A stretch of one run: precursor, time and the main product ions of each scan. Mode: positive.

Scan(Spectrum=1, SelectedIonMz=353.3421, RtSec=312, peak_mz=[149.0215,177.0427,195.0179,195.0536,219.0545,237.0629,237.0767,237.1006,279.0974,279.1543], abundance=[100,21,46,41,65,26,7,7,57,11])

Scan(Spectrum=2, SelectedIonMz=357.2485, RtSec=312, peak_mz=[149.0232,173.0477,177.0436,195.0148,195.0251,195.0544,219.0533,237.0605,279.0939,353.3576], abundance=[34,10,20,27,21,34,56,26,100,85])

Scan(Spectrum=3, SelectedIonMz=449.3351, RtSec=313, peak_mz=[59.0625,149.0227,167.0333,191.0718,209.0804,279.0919,279.1593,391.2826,436.3398,449.3361], abundance=[90,100,20,9,9,8,14,60,30,12])

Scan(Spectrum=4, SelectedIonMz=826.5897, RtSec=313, peak_mz=[149.0229,184.0728,391.2826,436.3397,449.3342,637.4788,761.4680,808.5825,820.5432,826.5878], abundance=[6,29,21,13,7,14,22,88,100,99])

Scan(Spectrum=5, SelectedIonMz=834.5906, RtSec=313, peak_mz=[184.0732,391.2834,436.3412,637.4739,761.4707,808.5800,816.5769,820.5425,826.5894,834.5914], abundance=[33,11,7,8,14,100,6,67,82,23])

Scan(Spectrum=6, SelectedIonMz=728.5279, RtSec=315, peak_mz=[184.0726,335.1221,701.4848,701.5552,725.5562,725.6085,728.5197], abundance=[85,2,2,100,53,3,58])

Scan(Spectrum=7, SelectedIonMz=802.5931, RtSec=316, peak_mz=[184.0731,701.5543,728.5194,752.5197,784.5826,802.5930], abundance=[22,2,2,7,100,63])

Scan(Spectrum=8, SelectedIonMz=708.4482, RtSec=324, peak_mz=[88.1124,159.0801,215.0848,253.1254,352.3554,523.2537,525.5030,621.3436,649.4955,708.4467], abundance=[6,11,3,2,100,19,7,6,10,73])

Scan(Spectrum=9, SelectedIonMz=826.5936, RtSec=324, peak_mz=[184.0729,352.3556,708.4459,708.5665,808.5814,826.5897], abundance=[23,4,9,5,100,68])

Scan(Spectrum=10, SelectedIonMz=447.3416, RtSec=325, peak_mz=[149.0240,151.0762,165.0915,167.0700,207.1019,340.3546,349.3443,366.3713,431.3496,447.3466], abundance=[11,6,6,25,6,89,9,36,100,11])

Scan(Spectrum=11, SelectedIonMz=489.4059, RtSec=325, peak_mz=[59.0626,149.0243,165.0898,167.0707,340.3549,349.3468,366.3706,431.3504,447.3495,489.4051], abundance=[45,12,7,21,89,8,38,100,17,33])

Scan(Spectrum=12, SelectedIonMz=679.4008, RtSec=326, peak_mz=[59.0626,119.0862,184.0708,340.3552,431.3508,489.4015,621.3417,653.4371,670.4606,679.3957], abundance=[9,8,11,15,21,11,100,97,61,17])

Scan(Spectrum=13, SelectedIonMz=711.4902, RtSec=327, peak_mz=[59.0627,184.0731,683.5459,701.5549,711.4890], abundance=[4,72,2,100,37])

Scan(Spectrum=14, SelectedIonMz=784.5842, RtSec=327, peak_mz=[184.0724,528.4712,683.5435,701.5521,711.4882,724.5350,766.5644,784.5771], abundance=[37,2,3,100,95,4,39,70])

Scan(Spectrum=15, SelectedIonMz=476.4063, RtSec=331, peak_mz=[167.0691,413.2635,429.3710,431.3514,453.3309,469.3635], abundance=[3,2,23,18,6,100])

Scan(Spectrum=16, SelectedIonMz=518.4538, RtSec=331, peak_mz=[88.1137,165.0922,429.3713,431.3513,453.3314,469.3631,478.3853,492.4063,492.4420,518.4615], abundance=[5,5,53,32,8,100,9,7,23,5])

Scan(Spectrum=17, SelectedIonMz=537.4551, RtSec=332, peak_mz=[429.3739,431.3535,447.3457,453.3194,469.3173,469.3630,478.3893,492.3954,492.4417,518.4510], abundance=[50,25,11,3,6,100,7,7,22,15])

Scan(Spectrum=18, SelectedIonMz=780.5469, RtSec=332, peak_mz=[184.0733,355.0690,371.1012,429.3736,445.1196,469.3615,677.5536,776.2282,776.5330,780.5430], abundance=[64,19,23,19,18,42,100,55,53,86])

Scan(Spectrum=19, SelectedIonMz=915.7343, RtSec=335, peak_mz=[219.1740,469.3629,784.5196,801.5475,915.7277], abundance=[65,43,14,100,13])

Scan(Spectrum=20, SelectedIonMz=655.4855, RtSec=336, peak_mz=[144.1024,211.1021,449.3391,449.3485,512.4617,512.4933,655.4900], abundance=[10,3,64,49,99,9,100])

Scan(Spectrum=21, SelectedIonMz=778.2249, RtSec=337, peak_mz=[184.0728,528.4727,652.4633,701.5535,704.5174,711.5374,778.2266], abundance=[21,26,41,6,8,100,3])

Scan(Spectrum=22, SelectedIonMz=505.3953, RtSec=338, peak_mz=[59.0623,149.0219,165.0887,195.0149,195.0550,219.0562,279.0923,447.3504,447.3827,447.4106], abundance=[45,100,16,18,15,42,24,38,12,14])

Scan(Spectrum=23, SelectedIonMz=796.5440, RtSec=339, peak_mz=[184.0733,754.5323,766.5337,774.5580,796.5395], abundance=[19,31,9,100,17])

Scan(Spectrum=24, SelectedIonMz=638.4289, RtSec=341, peak_mz=[88.1137,149.0952,165.0921,177.0910,429.3697,489.3931,509.1819,565.2447,621.3080,638.4305], abundance=[12,5,6,15,78,100,22,11,81,64])

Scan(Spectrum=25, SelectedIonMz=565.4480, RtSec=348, peak_mz=[59.0625,177.0902,429.3686,489.3918,505.4425,509.1823,565.4545], abundance=[49,5,31,88,3,2,100])

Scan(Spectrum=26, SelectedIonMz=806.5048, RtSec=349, peak_mz=[184.0738,703.5728,727.5685,752.5143,756.5506,806.5103], abundance=[29,2,4,11,100,65])

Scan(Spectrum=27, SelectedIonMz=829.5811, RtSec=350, peak_mz=[184.0736,219.1746,752.5177,756.5496,806.5073,811.5988,822.4796,822.5616,829.5810], abundance=[1,2,1,11,17,2,13,1,100])

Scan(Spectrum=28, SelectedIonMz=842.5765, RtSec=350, peak_mz=[59.0638,184.0737,756.5518,806.5055,806.5570,811.5932,822.4776,829.5800,831.5764,842.5759], abundance=[8,2,2,3,1,1,2,33,27,100])

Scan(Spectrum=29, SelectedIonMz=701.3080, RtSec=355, peak_mz=[131.0862,139.0751,149.0960,165.0901,177.0897,184.0730,417.3699,429.3698,445.3662,489.3911], abundance=[14,12,20,17,44,75,17,97,94,100])

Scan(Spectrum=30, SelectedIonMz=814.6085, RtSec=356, peak_mz=[184.0730,621.4776,745.4653,756.5500,780.5480,792.5468,796.6075,804.5487,814.6052], abundance=[42,3,3,56,88,46,3,100,17])

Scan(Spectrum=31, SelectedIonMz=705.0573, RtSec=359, peak_mz=[124.9999,184.0734,185.0762,186.0775], abundance=[3,100,21,4])

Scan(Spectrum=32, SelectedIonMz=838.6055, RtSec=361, peak_mz=[184.0729,780.5516,820.6174,838.6150], abundance=[15,100,15,38])

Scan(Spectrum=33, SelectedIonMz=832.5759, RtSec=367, peak_mz=[184.0726,185.0752,725.5543,744.5507,776.5737,784.5698,785.5753,832.5809], abundance=[21,1,2,2,3,1,43,100])

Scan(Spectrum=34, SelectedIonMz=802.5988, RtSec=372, peak_mz=[184.0728,219.1732,619.4677,706.5353,743.4583,744.5502,782.5630,784.5807], abundance=[31,4,13,100,13,15,6,4])

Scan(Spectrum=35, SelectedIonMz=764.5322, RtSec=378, peak_mz=[184.0725,579.5314,623.5005,732.5488,755.5281,755.5991,764.5350], abundance=[17,23,56,32,2,19,100])

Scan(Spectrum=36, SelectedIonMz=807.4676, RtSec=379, peak_mz=[184.0728,185.0756,804.9782], abundance=[100,14,6])

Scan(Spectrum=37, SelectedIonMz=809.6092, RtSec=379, peak_mz=[184.0730,185.0758,806.9840,807.5684], abundance=[100,15,3,73])

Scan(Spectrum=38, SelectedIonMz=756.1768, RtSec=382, peak_mz=[124.9997,184.0729,185.0766,186.0771,720.5475], abundance=[2,94,9,7,100])

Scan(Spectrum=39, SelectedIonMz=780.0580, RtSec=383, peak_mz=[184.0730,185.0764,597.4824,625.5120,721.4749,758.5654,759.5692,760.5682,761.5756,766.5690], abundance=[57,4,10,3,13,79,38,20,100,56])

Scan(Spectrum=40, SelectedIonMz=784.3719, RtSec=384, peak_mz=[184.0736,185.0764,186.0778,782.0602], abundance=[100,21,6,4])

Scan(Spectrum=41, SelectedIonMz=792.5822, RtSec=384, peak_mz=[184.0735,185.0765,186.0777,758.5666,759.5702,783.5694,784.5760,792.5885], abundance=[49,6,2,6,6,3,100,54])

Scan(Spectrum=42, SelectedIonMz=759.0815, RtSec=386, peak_mz=[86.0980,125.0003,184.0733,184.8504,184.8634,184.9601,185.0750,496.3380,756.1387,757.1407], abundance=[6,14,100,3,4,8,19,5,8,8])

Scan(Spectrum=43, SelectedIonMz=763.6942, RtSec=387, peak_mz=[124.9997,184.0733,185.0760,186.0776,187.0802,758.5655,759.5682], abundance=[5,100,16,7,2,24,39])

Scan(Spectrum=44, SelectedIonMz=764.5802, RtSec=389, peak_mz=[184.0732,579.5325,623.5009,757.5562,758.5675], abundance=[23,33,17,4,100])

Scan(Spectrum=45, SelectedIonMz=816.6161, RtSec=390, peak_mz=[184.0729,579.5327,623.5002,758.5669,764.5422,808.5800,816.6055], abundance=[19,17,8,100,25,3,25])

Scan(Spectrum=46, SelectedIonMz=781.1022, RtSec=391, peak_mz=[125.0000,184.0735,185.0762,597.4821,598.4886,721.4742,722.4792,758.5652,759.5696,760.5726], abundance=[4,100,19,3,5,4,7,13,78,9])

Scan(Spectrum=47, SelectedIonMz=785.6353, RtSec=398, peak_mz=[86.0977,125.0000,184.0727,184.8498,184.8645,184.9601,185.0752,601.5152,742.5401,783.0698], abundance=[2,6,100,3,2,6,33,2,2,18])

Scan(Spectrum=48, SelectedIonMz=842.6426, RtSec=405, peak_mz=[184.0732,718.5760,784.5836,842.6347], abundance=[14,22,100,22])

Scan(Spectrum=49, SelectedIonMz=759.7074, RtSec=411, peak_mz=[184.0734,185.0762,757.1420,757.6185], abundance=[100,10,2,26])

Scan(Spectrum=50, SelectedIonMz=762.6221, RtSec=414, peak_mz=[124.9995,184.0727,185.0756,186.0773,744.5844,760.1437], abundance=[2,100,33,14,8,7])

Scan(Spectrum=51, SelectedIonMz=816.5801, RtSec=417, peak_mz=[184.0732,185.0763,757.5108,758.5653,785.5854,786.5958,816.5852], abundance=[19,3,5,3,100,3,30])

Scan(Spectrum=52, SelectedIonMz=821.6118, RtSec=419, peak_mz=[184.0729,185.0756,649.5132,651.5311,773.5054,792.5850,810.5974,811.5987,818.9924,821.6216], abundance=[20,2,1,4,1,28,6,1,1,100])

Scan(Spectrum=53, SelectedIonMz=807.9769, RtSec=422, peak_mz=[124.9997,184.0734,185.0757,524.3680,603.5313,625.5153,749.5043,786.5977,787.6005,788.6030], abundance=[3,96,3,2,4,7,9,100,47,12])

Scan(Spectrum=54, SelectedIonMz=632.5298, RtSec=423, peak_mz=[135.1144,149.1341,243.2092,261.2215,335.2573,337.2731,597.4843,597.5219,615.4967,632.5235], abundance=[8,6,8,13,28,54,100,7,59,75])

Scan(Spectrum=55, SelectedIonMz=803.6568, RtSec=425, peak_mz=[184.0730,341.3041,627.5314,768.5786,803.6588], abundance=[23,8,71,100,16])

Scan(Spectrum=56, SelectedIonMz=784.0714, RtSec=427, peak_mz=[184.0734,185.0760,603.5328,744.5670,760.5797,782.0755,782.5654], abundance=[100,3,49,48,2,2,3])

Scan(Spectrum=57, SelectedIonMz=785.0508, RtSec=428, peak_mz=[184.0734,185.0761,760.5834,761.5857,782.5651], abundance=[100,8,4,3,4])

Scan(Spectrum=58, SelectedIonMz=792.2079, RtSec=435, peak_mz=[124.9996,184.0732,524.3687,603.5298,786.5956], abundance=[3,94,4,2,100])

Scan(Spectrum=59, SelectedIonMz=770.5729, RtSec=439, peak_mz=[184.0731,264.2686,337.2731,534.5237,623.4995,629.5469,641.5109,658.5369,768.1362], abundance=[100,3,9,9,15,56,11,16,3])

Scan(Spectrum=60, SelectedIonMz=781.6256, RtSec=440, peak_mz=[184.0730,598.5495,629.5461,640.5709,722.5408,770.6021,781.6149], abundance=[10,12,11,2,21,86,100])

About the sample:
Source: Homo sapiens
Run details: material: plasma
Study: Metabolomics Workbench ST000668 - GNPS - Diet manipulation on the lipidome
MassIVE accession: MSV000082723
